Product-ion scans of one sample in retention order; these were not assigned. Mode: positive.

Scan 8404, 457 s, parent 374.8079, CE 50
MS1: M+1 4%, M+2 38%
m/z 56.343 (0.035), m/z 67.279 (0.033), m/z 76.690 (0.031), m/z 122.924 (1.000), m/z 127.560 (0.033), m/z 206.886 (0.070)

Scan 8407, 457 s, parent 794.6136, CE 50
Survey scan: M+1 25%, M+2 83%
m/z 122.924 (1.000), m/z 206.886 (0.572), m/z 244.086 (0.026), m/z 290.847 (0.301)

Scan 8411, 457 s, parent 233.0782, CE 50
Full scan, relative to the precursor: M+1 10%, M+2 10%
m/z 70.080 (0.896), m/z 93.985 (1.000), m/z 127.927 (0.882), m/z 204.931 (0.907)

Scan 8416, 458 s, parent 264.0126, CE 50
m/z 85.029 (1.000), m/z 174.211 (0.396), m/z 179.795 (0.413), m/z 198.821 (0.419), m/z 236.747 (0.447)

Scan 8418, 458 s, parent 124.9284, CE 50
m/z 40.961 (1.000)

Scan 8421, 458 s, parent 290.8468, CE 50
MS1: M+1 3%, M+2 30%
m/z 122.924 (1.000)

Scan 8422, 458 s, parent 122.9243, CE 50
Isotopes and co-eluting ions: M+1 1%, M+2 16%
m/z 41.891 (0.161), m/z 53.289 (0.170), m/z 54.208 (0.148), m/z 67.601 (0.164), m/z 86.245 (0.191), m/z 92.694 (0.164), m/z 94.929 (0.189), m/z 122.924 (1.000)

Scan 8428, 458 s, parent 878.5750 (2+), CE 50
m/z 152.684 (0.044), m/z 172.908 (0.057), m/z 206.885 (1.000), m/z 228.427 (0.083), m/z 290.847 (0.857), m/z 680.657 (0.061), m/z 695.466 (0.056)

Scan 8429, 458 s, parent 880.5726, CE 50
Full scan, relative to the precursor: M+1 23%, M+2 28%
m/z 122.924 (1.000), m/z 124.923 (0.203), m/z 206.886 (0.466), m/z 208.884 (0.183), m/z 290.846 (0.286), m/z 292.847 (0.178), m/z 447.894 (0.040)

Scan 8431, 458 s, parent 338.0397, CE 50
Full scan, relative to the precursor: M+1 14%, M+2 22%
m/z 51.039 (0.753), m/z 130.822 (0.857), m/z 198.823 (0.881), m/z 236.291 (1.000)

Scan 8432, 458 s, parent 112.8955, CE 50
m/z 70.065 (0.777), m/z 96.081 (0.797), m/z 112.896 (1.000)

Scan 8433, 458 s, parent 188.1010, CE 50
m/z 67.949 (0.332), m/z 75.102 (0.320), m/z 97.074 (0.590), m/z 129.064 (0.525), m/z 142.096 (1.000)

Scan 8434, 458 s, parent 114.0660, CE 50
m/z 44.049 (1.000), m/z 114.066 (0.814)

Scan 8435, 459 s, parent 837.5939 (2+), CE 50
m/z 194.127 (0.730), m/z 206.887 (0.998), m/z 338.016 (0.876), m/z 362.764 (0.807), m/z 615.028 (1.000)

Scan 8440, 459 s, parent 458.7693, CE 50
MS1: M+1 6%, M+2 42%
m/z 122.924 (1.000), m/z 206.886 (0.222)

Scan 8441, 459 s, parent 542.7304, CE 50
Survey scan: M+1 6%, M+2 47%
m/z 122.924 (1.000), m/z 206.886 (0.411), m/z 290.847 (0.025)

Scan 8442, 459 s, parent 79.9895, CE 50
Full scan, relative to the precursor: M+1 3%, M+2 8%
m/z 43.549 (0.853), m/z 59.956 (0.804), m/z 61.390 (0.981), m/z 65.634 (1.000)

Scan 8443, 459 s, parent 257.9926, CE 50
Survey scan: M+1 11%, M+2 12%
m/z 56.557 (0.908), m/z 61.121 (1.000), m/z 82.590 (0.766), m/z 112.585 (0.866), m/z 123.499 (0.862), m/z 161.371 (0.984)

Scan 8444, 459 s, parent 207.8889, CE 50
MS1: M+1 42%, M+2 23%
m/z 59.204 (0.782), m/z 63.273 (0.810), m/z 67.874 (0.897), m/z 70.733 (0.879), m/z 95.233 (1.000)

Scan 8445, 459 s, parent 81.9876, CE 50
m/z 40.961 (1.000), m/z 42.910 (0.090), m/z 47.447 (0.092), m/z 74.217 (0.085)

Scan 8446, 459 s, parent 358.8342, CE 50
m/z 53.216 (0.724), m/z 68.303 (0.748), m/z 69.964 (0.766), m/z 77.102 (0.740), m/z 89.222 (0.662), m/z 101.626 (0.798), m/z 122.924 (1.000), m/z 126.236 (0.778)

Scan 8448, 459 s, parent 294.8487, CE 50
m/z 122.925 (0.323), m/z 124.922 (1.000), m/z 126.921 (0.178), m/z 130.119 (0.080), m/z 152.035 (0.099)

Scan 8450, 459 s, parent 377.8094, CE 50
m/z 74.896 (0.974), m/z 75.051 (0.836), m/z 75.092 (0.831), m/z 101.089 (0.803), m/z 199.099 (1.000)

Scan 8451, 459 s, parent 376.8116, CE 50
m/z 122.925 (1.000), m/z 124.922 (0.639), m/z 208.885 (0.117), m/z 298.269 (0.110), m/z 299.995 (0.102)

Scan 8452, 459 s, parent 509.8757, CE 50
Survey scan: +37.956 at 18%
m/z 68.294 (0.772), m/z 91.150 (1.000)

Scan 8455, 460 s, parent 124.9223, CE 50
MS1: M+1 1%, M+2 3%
m/z 40.961 (1.000), m/z 124.923 (0.035)

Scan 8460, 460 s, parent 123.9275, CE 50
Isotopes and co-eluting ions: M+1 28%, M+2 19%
m/z 40.961 (1.000), m/z 45.976 (0.604), m/z 75.057 (0.581)

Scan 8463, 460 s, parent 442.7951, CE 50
m/z 50.421 (0.280), m/z 97.292 (0.293), m/z 122.925 (1.000), m/z 262.360 (0.298), m/z 314.265 (0.315), m/z 351.526 (0.300)

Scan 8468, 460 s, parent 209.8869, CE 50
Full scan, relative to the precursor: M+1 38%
m/z 47.990 (1.000), m/z 69.949 (0.863), m/z 94.900 (0.841), m/z 128.222 (0.878)

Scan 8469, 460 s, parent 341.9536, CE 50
m/z 50.464 (0.813), m/z 55.325 (0.819), m/z 60.327 (0.873), m/z 67.566 (0.728), m/z 67.860 (0.813), m/z 78.454 (0.811), m/z 111.107 (0.854), m/z 138.997 (1.000), m/z 139.174 (0.951), m/z 328.574 (0.808)

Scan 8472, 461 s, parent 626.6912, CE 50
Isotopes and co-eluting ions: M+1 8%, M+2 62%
m/z 122.924 (1.000), m/z 206.861 (0.023), m/z 206.886 (0.573), m/z 290.848 (0.103)

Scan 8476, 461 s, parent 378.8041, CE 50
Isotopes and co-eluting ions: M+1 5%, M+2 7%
m/z 66.176 (0.962), m/z 94.933 (1.000), m/z 138.968 (0.832), m/z 181.247 (0.838), m/z 189.366 (0.920), m/z 277.751 (0.955), m/z 279.563 (0.953)

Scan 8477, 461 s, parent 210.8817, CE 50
m/z 49.153 (0.729), m/z 124.922 (1.000), m/z 140.100 (0.805), m/z 169.394 (0.880)

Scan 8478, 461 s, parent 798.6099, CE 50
m/z 122.880 (0.108), m/z 122.924 (1.000), m/z 124.923 (0.579), m/z 180.804 (0.094), m/z 206.886 (0.488), m/z 208.863 (0.099), m/z 208.883 (0.440), m/z 290.847 (0.231), m/z 292.844 (0.115), m/z 351.680 (0.092), m/z 452.395 (0.093)

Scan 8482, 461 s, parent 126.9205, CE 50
m/z 40.961 (1.000), m/z 107.704 (0.092)

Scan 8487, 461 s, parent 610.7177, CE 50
m/z 66.019 (0.775), m/z 257.219 (0.894), m/z 314.205 (0.929), m/z 351.353 (1.000)

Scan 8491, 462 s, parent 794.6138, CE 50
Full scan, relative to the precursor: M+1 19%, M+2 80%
m/z 122.924 (1.000), m/z 206.861 (0.026), m/z 206.886 (0.584), m/z 290.847 (0.269), m/z 290.885 (0.023)

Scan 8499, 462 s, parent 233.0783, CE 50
m/z 75.732 (0.811), m/z 94.680 (0.988), m/z 117.484 (1.000), m/z 135.932 (0.847), m/z 136.905 (0.908)

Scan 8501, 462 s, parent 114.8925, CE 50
m/z 47.197 (0.335), m/z 49.287 (0.334), m/z 50.546 (0.309), m/z 51.850 (0.410), m/z 55.054 (0.493), m/z 57.095 (0.313), m/z 70.065 (0.607), m/z 72.081 (1.000), m/z 83.398 (0.333)

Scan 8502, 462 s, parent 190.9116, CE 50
m/z 44.081 (1.000), m/z 166.748 (0.839)

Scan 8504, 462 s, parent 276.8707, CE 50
m/z 52.022 (0.832), m/z 54.105 (1.000), m/z 59.908 (0.902), m/z 64.823 (0.957), m/z 66.637 (0.890), m/z 90.396 (0.946), m/z 165.423 (0.930), m/z 270.807 (0.959)

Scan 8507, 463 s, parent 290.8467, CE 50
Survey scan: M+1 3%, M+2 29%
m/z 122.924 (1.000)

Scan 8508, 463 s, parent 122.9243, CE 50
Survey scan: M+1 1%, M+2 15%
m/z 44.978 (0.176), m/z 46.997 (0.153), m/z 76.094 (0.222), m/z 122.924 (1.000)

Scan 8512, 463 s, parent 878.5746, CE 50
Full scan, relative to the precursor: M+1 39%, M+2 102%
m/z 122.924 (1.000), m/z 206.886 (0.512), m/z 290.847 (0.380)

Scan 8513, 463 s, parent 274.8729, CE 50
m/z 51.177 (0.383), m/z 71.981 (0.280), m/z 86.173 (0.296), m/z 107.580 (0.334), m/z 111.488 (0.345), m/z 122.925 (1.000), m/z 203.036 (0.293)

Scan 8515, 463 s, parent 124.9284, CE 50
m/z 40.961 (1.000)

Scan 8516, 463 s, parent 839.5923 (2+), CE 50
m/z 167.797 (0.874), m/z 285.615 (0.920), m/z 404.949 (0.908), m/z 497.481 (1.000), m/z 724.007 (0.892), m/z 827.969 (0.998)

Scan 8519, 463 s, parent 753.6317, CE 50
m/z 122.924 (1.000), m/z 305.769 (0.781), m/z 418.357 (0.751), m/z 447.224 (0.785), m/z 532.010 (0.803)

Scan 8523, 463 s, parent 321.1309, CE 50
m/z 76.172 (0.952), m/z 174.498 (0.973), m/z 190.085 (0.975), m/z 239.182 (1.000)

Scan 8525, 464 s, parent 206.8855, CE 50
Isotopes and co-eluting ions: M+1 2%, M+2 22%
m/z 122.924 (1.000)

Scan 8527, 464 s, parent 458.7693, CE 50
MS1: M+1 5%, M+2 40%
m/z 122.924 (1.000), m/z 206.886 (0.216)

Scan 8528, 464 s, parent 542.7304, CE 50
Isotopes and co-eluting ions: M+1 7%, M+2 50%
m/z 122.924 (1.000), m/z 206.886 (0.454), m/z 290.846 (0.025)

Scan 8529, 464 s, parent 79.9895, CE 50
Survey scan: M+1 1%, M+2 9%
m/z 62.999 (1.000)

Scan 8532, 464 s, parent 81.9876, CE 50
m/z 40.961 (1.000), m/z 45.512 (0.060)

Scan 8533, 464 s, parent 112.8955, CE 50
m/z 47.971 (0.377), m/z 70.065 (0.684), m/z 96.081 (0.695), m/z 112.896 (1.000)

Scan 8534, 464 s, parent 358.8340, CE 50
m/z 122.925 (1.000), m/z 141.878 (0.765), m/z 245.267 (0.792)

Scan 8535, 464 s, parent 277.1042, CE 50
m/z 52.828 (0.820), m/z 62.496 (0.816), m/z 67.620 (0.962), m/z 89.391 (0.890), m/z 92.194 (0.956), m/z 101.899 (0.870), m/z 107.508 (0.833), m/z 217.722 (1.000)

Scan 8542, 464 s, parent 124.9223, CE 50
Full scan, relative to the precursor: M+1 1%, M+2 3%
m/z 40.961 (1.000), m/z 124.923 (0.030)

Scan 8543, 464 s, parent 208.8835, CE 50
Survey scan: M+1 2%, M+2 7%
m/z 56.129 (0.053), m/z 61.545 (0.047), m/z 71.175 (0.059), m/z 76.532 (0.052), m/z 81.970 (0.046), m/z 122.924 (0.548), m/z 124.922 (1.000)

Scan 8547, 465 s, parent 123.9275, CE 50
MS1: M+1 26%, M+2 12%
m/z 40.962 (1.000), m/z 49.967 (0.703)

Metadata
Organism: Homo sapiens (uninfected)
MS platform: Thermo Orbitrap Exploris 240
Health: uninfected
Material: red blood cells
Time: 12 h
Dose: 41 µM
Sample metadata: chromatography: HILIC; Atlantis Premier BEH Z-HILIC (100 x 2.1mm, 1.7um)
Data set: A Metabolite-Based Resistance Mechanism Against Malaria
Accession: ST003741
